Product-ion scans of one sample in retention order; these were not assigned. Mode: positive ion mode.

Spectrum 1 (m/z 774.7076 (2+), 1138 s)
74.0963:9 86.0963:8 124.9993:3 184.0733:100 185.0757:2 384.3256:3 401.3533:2 412.3581:3

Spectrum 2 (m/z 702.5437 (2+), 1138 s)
57.0700:5 67.0543:7 69.0699:9 81.0699:9 83.0855:13 95.0853:12 97.1011:8 105.0698:44 106.0732:7 107.0854:4 109.1013:6 117.0698:23 118.0732:5 121.1010:6 122.0964:6 131.0855:29 132.0888:7 135.1166:7 143.0850:4 145.1008:11 149.1326:5 159.1165:5 266.2831:8 339.2891:53 355.2984:14 356.3026:14 358.3101:26 364.2616:9 367.2998:5 368.3008:7 375.3355:6 384.3258:86 385.3289:100 401.3523:40 402.3554:44 666.6019:12

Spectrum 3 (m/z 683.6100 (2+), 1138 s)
68.0568:2 69.0699:3 83.0854:7 95.0855:3 100.1119:65 101.1151:18 105.0698:31 109.1018:3 117.0694:17 117.1386:13 118.1419:5 120.0805:2 122.0962:3 131.0856:24 143.0856:3 145.1009:8 159.1167:6 173.1326:5 187.1483:4 201.1633:4 204.4229:2 215.1780:3 333.5834:2 337.2906:3 355.2994:16 364.3569:11 365.3597:23 366.3630:14 367.2996:9 381.3835:50 382.3865:98 383.3897:69 384.3254:100 386.3413:5 401.3523:36 647.6346:96

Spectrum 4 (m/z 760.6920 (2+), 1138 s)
60.0809:3 86.0964:6 105.0698:6 117.0698:3 124.9995:3 131.0853:3 184.0732:100 185.0762:3 355.2984:3 384.3253:22 401.3517:13 665.5979:5

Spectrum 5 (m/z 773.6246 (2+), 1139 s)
86.0963:8 111.0916:2 124.9997:4 184.0733:100 185.0768:9

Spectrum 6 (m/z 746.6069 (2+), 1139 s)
60.0810:3 86.0965:7 105.0698:19 117.0698:12 122.0964:3 124.9997:3 131.0855:16 145.1010:4 184.0732:100 187.1483:3 201.1631:2 355.2989:15 367.2993:5 384.3254:98 401.3521:54 665.5979:14

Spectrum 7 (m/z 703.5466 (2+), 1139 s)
57.0700:6 67.0542:7 69.0698:9 81.0699:13 83.0855:9 95.0852:14 97.1011:7 105.0697:37 106.0733:16 109.1012:7 117.0698:19 118.0731:7 121.1011:8 122.0964:6 131.0856:17 132.0889:12 145.1010:10 266.2827:6 267.2868:6 339.2887:28 340.2925:38 355.2977:7 356.3005:14 357.3065:7 358.3104:21 359.3125:23 364.2595:8 365.2636:6 375.3360:6 384.3255:49 385.3289:100 386.3319:58 401.3520:23 402.3551:42 403.3588:20 667.6035:11

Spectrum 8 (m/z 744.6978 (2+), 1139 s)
60.0808:3 86.0963:8 105.0698:6 124.9997:3 184.0732:100 384.3256:8 386.3410:11 401.3513:4 403.3685:3

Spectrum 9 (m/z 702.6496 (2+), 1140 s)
57.0700:4 67.0541:5 69.0699:7 81.0698:9 83.0854:7 95.0853:5 97.1011:6 105.0698:47 106.0730:7 109.1011:7 117.0699:23 118.0731:6 121.1005:4 122.0963:6 131.0854:27 132.0886:7 135.1164:4 143.0853:5 145.1010:11 159.1166:4 187.1478:5 215.1791:4 266.2838:5 339.2891:33 355.2982:14 356.3034:18 358.3098:30 364.2591:4 367.2996:6 368.3013:4 375.3362:6 384.3256:87 385.3288:100 401.3523:40 402.3552:48 666.6019:16

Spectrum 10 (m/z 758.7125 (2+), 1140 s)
67.0542:5 69.0698:3 74.0964:31 79.0540:5 81.0698:5 83.0856:3 86.0961:8 91.0543:4 93.0697:2 95.0855:4 105.0698:24 107.0853:2 117.0698:5 119.0852:5 124.9996:3 131.0855:9 133.1010:2 135.1168:2 145.1014:3 184.0732:100 185.0765:8 201.1650:2 296.3207:3 297.3261:3 355.2986:4 364.2823:5 365.2865:5 384.3259:32 386.3414:8 395.3022:3 401.3522:17 412.3548:2 414.3723:48 431.3993:10 617.5491:3 695.6426:4

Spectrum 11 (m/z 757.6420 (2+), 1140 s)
55.0545:2 57.0699:2 60.0436:2 67.0542:7 69.0701:5 79.0542:5 81.0697:5 83.0854:2 86.0963:7 91.0540:8 93.0697:6 95.0854:7 105.0697:6 107.0853:3 109.1012:2 117.0698:3 119.0854:8 121.1011:3 124.9997:2 131.0854:3 132.0645:5 133.1015:4 147.1166:3 184.0732:100 185.0767:3 203.1795:5 296.3216:6 312.3162:3 364.2834:15 365.2864:3 366.2887:4 394.2984:9

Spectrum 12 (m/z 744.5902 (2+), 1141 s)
60.0809:4 86.0963:9 105.0697:7 124.9999:3 184.0732:100 384.3258:12 386.3410:13 401.3517:6 403.3678:3

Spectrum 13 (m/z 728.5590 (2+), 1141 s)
55.0543:4 57.0336:4 57.0701:3 67.0543:10 69.0698:11 71.0856:3 81.0698:15 83.0855:13 86.0963:7 93.0699:4 95.0854:15 97.1012:8 105.0697:21 107.0856:4 109.1010:9 111.0799:3 111.1163:5 117.0697:10 119.0857:3 121.1013:10 123.1164:4 131.0855:12 135.1168:8 145.1016:4 184.0732:100 185.0764:4 292.2993:9 339.2888:81 355.2999:8 365.3024:8 384.3256:69 386.3414:13 390.2766:19 401.3513:32 647.6346:4 665.5944:7

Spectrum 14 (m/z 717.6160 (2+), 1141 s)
57.0701:4 67.0543:5 68.0580:5 69.0699:5 105.0698:100 106.0731:11 107.0849:4 117.0701:16 122.0963:18 131.0851:26 143.0857:6 144.0961:5 145.1014:7 159.1170:9 184.0739:7 187.1473:5 342.2999:6 355.2985:15 359.3139:5 372.3259:23 373.3319:5 382.3096:20 384.3253:82 385.3281:32 386.3419:39 387.3452:49 399.3366:21 400.3194:11 401.3534:37 402.3565:14 403.3689:7 404.3727:6 417.3480:20 439.2981:5 668.6100:6 681.5919:8

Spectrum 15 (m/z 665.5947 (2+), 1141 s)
83.0856:6 95.0853:2 100.1120:96 117.1385:19 364.3571:25 366.3729:24 381.3834:95 383.3990:100 384.3260:4 647.6443:68

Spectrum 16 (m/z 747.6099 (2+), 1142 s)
60.0808:2 86.0964:7 105.0699:15 106.0734:3 117.0697:10 122.0964:3 124.9999:3 131.0856:12 132.0889:4 145.1011:5 173.1322:3 184.0732:100 185.0770:14 187.1477:2 215.1788:2 355.2977:8 356.3022:8 367.2977:2 368.3030:3 384.3257:48 385.3289:64 401.3522:25 402.3555:34 666.6009:16

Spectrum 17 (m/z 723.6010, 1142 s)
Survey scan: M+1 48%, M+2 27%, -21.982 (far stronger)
60.0810:2 86.0964:9 124.9998:3 184.0733:100 723.5986:17

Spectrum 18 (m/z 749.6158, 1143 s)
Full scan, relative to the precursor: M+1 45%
86.0963:7 124.9996:3 184.0732:100 385.3293:2

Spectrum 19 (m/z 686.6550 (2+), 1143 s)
69.0698:2 81.0698:3 83.0854:2 91.9922:3 95.0853:3 105.0698:95 106.0731:19 117.0697:11 118.0733:3 120.0808:3 122.0960:11 123.1000:2 131.0853:15 132.0890:5 145.1012:6 173.1328:2 187.1489:3 355.2990:6 356.3017:8 358.3097:14 367.3032:3 368.3022:3 375.3371:3 384.3258:41 385.3286:56 386.3411:97 387.3444:100 401.3515:12 402.3549:16 403.3679:14 404.3705:17 668.6113:4

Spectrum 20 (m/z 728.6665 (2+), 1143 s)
55.0545:3 57.0701:4 67.0543:6 69.0697:7 81.0697:13 83.0854:8 86.0962:5 95.0855:11 97.1012:8 104.1069:3 105.0699:30 107.0852:3 109.1011:10 117.0696:13 121.1009:5 131.0855:13 135.1168:5 143.0853:3 145.1010:6 169.2747:3 184.0733:100 185.0771:4 185.1319:3 201.1631:3 243.2111:4 339.2890:36 355.2978:8 365.3056:16 367.2984:3 384.3253:73 386.3394:13 390.2748:6 401.3518:34 484.4077:4 540.4695:3 665.5933:7

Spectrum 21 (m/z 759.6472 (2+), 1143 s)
59.0605:8 74.0964:12 86.0963:6 105.0697:9 106.0733:2 117.0701:2 124.9999:2 184.0733:100 185.0768:4 384.3237:4 385.3281:7 401.3503:4 402.3548:4 414.3716:10 415.3755:11 432.4018:3

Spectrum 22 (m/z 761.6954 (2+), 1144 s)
60.0809:4 86.0963:7 105.0698:3 117.0698:2 124.9998:3 184.0732:100 185.0766:7 384.3264:8 385.3294:9 401.3527:6 402.3559:5 666.5999:3

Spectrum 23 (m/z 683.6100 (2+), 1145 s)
55.0543:2 69.0698:3 81.0698:4 83.0854:4 91.0541:3 95.0854:4 97.1010:3 100.1120:70 101.1152:19 105.0697:31 109.1010:3 117.0698:16 117.1384:13 118.1415:4 122.0964:6 131.0853:20 143.0852:3 145.1009:10 157.1016:3 159.1163:5 187.1483:5 201.1637:3 215.1783:4 355.2986:15 364.3570:10 365.3598:24 366.3630:13 367.2986:5 381.3835:47 382.3867:96 383.3898:71 384.3257:91 386.3384:6 401.3517:29 401.3998:3 647.6354:100

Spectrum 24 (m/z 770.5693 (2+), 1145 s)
55.0544:3 57.0701:11 60.0809:2 67.0542:6 69.0698:3 71.0855:10 79.0541:5 81.0697:10 83.0854:7 85.1009:6 86.0964:9 93.0696:9 95.0854:12 97.0646:3 97.1013:4 105.0698:3 107.0856:6 109.1012:5 111.1166:3 119.0854:2 121.1013:5 123.1169:4 124.9996:4 135.1166:3 145.1007:3 184.0733:100 185.0766:3 205.1949:2 271.2409:3 332.2924:3 341.3047:32 629.5498:21 630.0620:2

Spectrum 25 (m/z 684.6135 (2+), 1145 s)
60.3132:5 68.2898:6 79.1853:5 81.0698:7 83.0854:5 91.9918:6 100.1117:29 101.1153:15 105.0697:54 105.4314:5 106.0732:10 107.9094:5 116.0050:5 117.0698:24 117.1386:7 122.0962:9 131.0855:29 145.1013:12 152.1513:6 210.6555:6 281.6845:6 355.2993:11 356.3034:16 358.3075:9 381.3870:7 382.3853:40 383.3900:38 384.3256:53 384.3918:21 385.3287:100 386.3392:28 391.2484:8 401.3540:30 402.3559:23 463.9210:6 648.6356:60

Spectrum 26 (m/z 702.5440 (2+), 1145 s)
81.0697:3 83.0855:3 91.0542:3 95.0855:5 97.1011:3 105.0698:41 106.0732:4 109.1013:3 117.0698:19 118.0729:3 120.0810:2 122.0963:5 131.0854:23 132.0887:6 143.0852:4 145.1008:9 146.1046:3 159.1166:3 171.1166:2 173.1322:3 187.1484:4 201.1631:3 311.2577:2 339.2890:4 355.2988:13 356.3019:12 358.3098:24 367.3006:6 368.2999:3 375.3355:7 384.3256:87 385.3288:100 401.3519:39 402.3554:43 639.5863:2 666.6028:13

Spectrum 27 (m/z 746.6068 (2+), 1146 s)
86.0965:4 91.9985:2 105.0698:17 117.0698:12 122.0960:3 131.0854:12 143.0851:2 145.1006:5 159.1167:3 173.1325:4 184.0733:71 187.1480:3 201.1637:3 355.2986:14 367.2998:6 384.3254:100 401.3521:55 665.5963:16

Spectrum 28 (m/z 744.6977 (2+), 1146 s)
60.0809:8 86.0963:7 105.0698:17 117.0697:4 122.0961:3 124.9997:3 131.0857:5 145.1008:3 184.0732:100 355.2994:4 367.3005:2 382.3097:3 384.3255:31 386.3412:38 399.3352:2 400.3578:3 401.3519:18 403.3668:8 414.3717:2 603.5317:4 667.6077:3

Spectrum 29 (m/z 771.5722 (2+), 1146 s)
57.0701:12 60.0807:3 67.0542:6 69.0698:4 71.0856:12 79.0541:5 81.0697:8 83.0857:4 85.1010:8 86.0963:8 91.0541:4 93.0697:9 95.0855:13 97.1011:6 107.0854:6 109.1010:5 111.1168:2 119.0849:3 120.0730:2 121.1011:5 123.1166:3 124.9994:3 135.1175:2 137.1327:2 159.1166:2 184.0733:100 185.0766:6 205.1945:2 333.2978:3 341.3045:19 342.3083:18 355.6928:2 507.7188:2 630.5516:23

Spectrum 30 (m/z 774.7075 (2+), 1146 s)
74.0963:21 86.0964:9 105.0700:6 117.0698:3 125.0000:2 131.0858:5 184.0731:100 185.0767:9 186.0788:2 355.2997:3 383.3290:2 384.3243:15 401.3518:9 412.3557:13 429.3829:6 693.6284:4

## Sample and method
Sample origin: Homo sapiens
Mass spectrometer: Thermo Q Exactive Orbitrap
Material: lung cancer cells
Strain: A549
Genotype: wild type
Method: reversed phase C30, positive mode
Time: 24 hours
This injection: sample source: A549 cell line
Data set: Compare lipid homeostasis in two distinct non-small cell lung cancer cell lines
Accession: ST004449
